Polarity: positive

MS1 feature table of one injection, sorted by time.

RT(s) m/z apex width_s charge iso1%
881 468.447 8.4e1 4 - -
881 480.440 7.6e1 6 - -
881 487.365 5.3e1 8 - -
881 366.316 4.9e1 7 - -
881 600.470 4.4e1 11 - -
881 566.553 4.4e1 6 - -
881 615.480 4.2e1 3 - -
881 407.331 3.9e1 12 - -
881 501.405 3.5e1 3 - -
881 574.521 3.5e1 6 - -
881 257.264 3.0e1 7 - -
881 571.455 5.1e1 7 - -
881 440.424 4.8e1 6 - -
881 174.955 3.9e1 5 - -
881 488.405 3.9e1 3 - -
881 562.519 3.9e1 3 - -
882 438.385 9.2e1 10 - -
882 424.370 7.1e1 22 - -
882 520.472 4.1e1 3 - -
882 554.444 3.5e1 6 - -
882 473.373 3.3e1 4 - -
882 419.345 4.7e1 5 - -
882 516.455 4.6e1 6 - -
882 527.421 4.5e1 3 - -
882 449.374 4.1e1 8 - -
882 539.492 3.8e1 6 - -
882 439.396 3.7e1 4 - -
882 576.541 3.0e1 8 - -
882 716.543 3.0e1 6 - -
883 478.430 9.5e1 6 - -
883 462.402 5.1e1 14 - -
883 521.469 4.6e1 4 - -
883 513.413 4.3e1 5 - -
883 463.389 4.2e1 10 - -
883 446.351 3.5e1 7 - -
883 434.358 3.4e1 4 - -
883 547.483 3.3e1 4 - -
883 533.365 3.1e1 4 - -
883 144.985 3.0e1 3 - -
883 408.360 4.7e1 3 - -
883 145.955 4.3e1 27 - -
883 618.576 3.0e1 4 - -
884 454.405 1.2e2 4 - -
884 637.302 7.9e1 11 - -
884 443.331 5.5e1 15 - -
884 488.399 4.0e1 3 - -
884 436.376 3.9e1 3 - -
884 452.408 1.1e2 7 - -
884 530.457 6.6e1 15 - -
884 548.496 5.2e1 6 - -
884 659.513 4.1e1 15 - -
884 502.427 4.0e1 10 - -
885 614.484 9.5e1 13 - -
885 542.434 7.3e1 6 - -
885 453.409 6.4e1 10 - -
885 584.469 5.0e1 12 - -
885 455.431 4.8e1 5 - -
885 540.542 4.2e1 6 - -
885 593.573 3.0e1 5 - -
885 256.261 1.2e2 16 - -
885 484.380 1.1e2 16 - -
885 507.455 5.1e1 13 - -
885 394.338 3.1e1 5 - -
886 628.507 5.1e1 3 - -
886 527.431 4.7e1 4 - -
886 451.395 4.6e1 9 - -
886 462.392 4.6e1 2 - -
886 411.351 4.2e1 6 - -
886 469.441 4.5e1 4 - -
886 578.548 4.2e1 5 - -
887 151.951 6.4e1 6 - -
887 505.441 5.6e1 8 - -
887 442.431 5.0e1 21 - -
887 550.524 4.6e1 14 - -
887 790.579 4.5e1 5 - -
887 379.296 4.3e1 7 - -
887 517.453 3.8e1 5 - -
887 672.530 3.5e1 7 - -
887 594.585 3.4e1 6 - -
887 504.451 6.7e1 4 - -
887 538.509 4.8e1 7 - -
887 616.459 4.6e1 4 - -
887 174.958 3.6e1 5 - -
888 468.442 9.9e1 4 - -
888 335.273 6.2e1 6 - -
888 518.465 6.0e1 5 - -
888 491.430 5.7e1 10 - -
888 421.339 4.7e1 5 - -
888 790.590 4.5e1 6 - -
888 516.442 4.3e1 4 - -
888 485.379 4.2e1 3 - -
888 452.410 1.0e2 9 - -
888 366.319 5.2e1 8 - -
888 558.480 3.1e1 2 - -
889 478.434 8.5e1 6 - -
889 450.394 5.4e1 2 - -
889 396.327 4.9e1 3 - -
889 580.566 4.5e1 12 - -
889 489.393 4.3e1 4 - -
889 391.282 3.4e1 5 - -
889 143.921 3.1e1 10 - -
889 658.505 8.9e1 14 - -
889 440.422 6.0e1 4 - -
889 436.385 4.2e1 6 - -
889 357.260 4.1e1 8 - -
889 461.376 3.7e1 7 - -
889 249.876 3.0e1 3 - -
890 522.487 5.4e1 10 - -
890 401.286 5.2e1 12 - -
890 503.428 4.9e1 6 - -
890 484.482 3.7e1 6 - -
890 620.601 3.3e1 4 - -
890 424.370 7.0e1 8 - -
890 426.397 5.2e1 9 - -
890 541.444 4.8e1 4 - -
890 546.486 4.8e1 3 - -
890 547.480 4.6e1 6 - -
890 562.511 4.6e1 6 - -
890 543.449 3.8e1 4 - -
890 190.980 3.7e1 7 - -
890 563.519 3.5e1 7 - -
890 486.395 3.5e1 4 - -
891 477.417 4.6e1 8 - -
891 548.507 6.6e1 5 - -
891 564.531 5.4e1 11 - -
891 462.392 4.7e1 2 - -
891 604.569 4.1e1 6 - -
891 142.987 3.7e1 8 - -
891 494.803 3.0e1 6 - -
892 593.556 3.5e1 5 - -
892 377.309 3.0e1 7 - -
892 490.427 8.1e1 11 - -
892 419.337 7.0e1 22 - -
892 532.481 6.5e1 7 - -
892 502.426 5.2e1 7 - -
892 174.959 5.1e1 11 - -
892 265.249 4.3e1 4 - -
892 554.552 4.2e1 4 - -
892 420.346 4.0e1 20 - -
892 572.500 3.9e1 4 - -
892 632.597 3.8e1 4 - -
892 648.623 3.1e1 6 - -
893 512.408 8.7e1 17 - -
893 616.466 4.6e1 5 - -
893 606.587 4.6e1 5 - -
893 663.462 3.0e1 7 - -
893 487.374 6.4e1 14 - -
893 496.405 5.6e1 6 - -
894 550.521 6.0e1 6 - -
894 507.462 5.6e1 5 - -
894 485.384 4.8e1 4 - -
894 544.479 4.8e1 3 - -
894 407.332 3.6e1 3 - -
894 493.443 7.6e1 12 - -
894 477.409 6.7e1 7 - -
894 513.421 6.4e1 6 - -
894 592.565 4.9e1 9 - -
894 659.503 4.4e1 8 - -
894 428.407 3.9e1 5 - -
894 582.481 3.9e1 4 - -
894 622.612 3.4e1 7 - -
895 464.413 8.5e1 23 - -
895 445.327 7.1e1 6 - -
895 496.480 7.0e1 5 - -
895 449.372 5.2e1 11 - -
895 408.349 4.7e1 6 - -
895 497.460 4.2e1 6 - -
895 245.879 3.8e1 18 - -
895 462.396 5.7e1 5 - -
895 284.906 5.3e1 5 - -
895 461.373 4.3e1 5 - -
895 515.429 3.6e1 8 - -
895 176.950 3.2e1 5 - -
895 171.982 3.0e1 3 - -
896 270.275 1.3e2 15 - -
896 454.427 1.2e2 11 - -
896 572.451 8.5e1 5 - -
896 437.361 4.8e1 8 - -
896 523.486 4.5e1 4 - -
896 618.586 4.4e1 8 1 46
896 428.416 3.8e1 4 - -
896 414.406 3.1e1 10 - -
897 186.979 8.2e1 18 - -
897 507.454 7.9e1 5 - -
897 531.456 7.0e1 8 - -
897 505.437 6.7e1 5 - -
897 454.361 6.3e1 3 - -
897 380.327 4.8e1 6 - -
897 537.511 4.1e1 5 - -
897 616.455 3.7e1 4 - -
897 747.567 3.3e1 3 - -
897 471.348 3.1e1 5 - -
897 465.403 7.0e1 5 - -
897 562.523 6.5e1 6 - -
897 615.501 5.4e1 4 - -
897 557.465 4.7e1 3 - -
897 624.626 3.2e1 6 - -
898 570.452 1.2e2 4 1 49
898 542.434 7.6e1 7 - -
898 456.444 6.6e1 9 - -
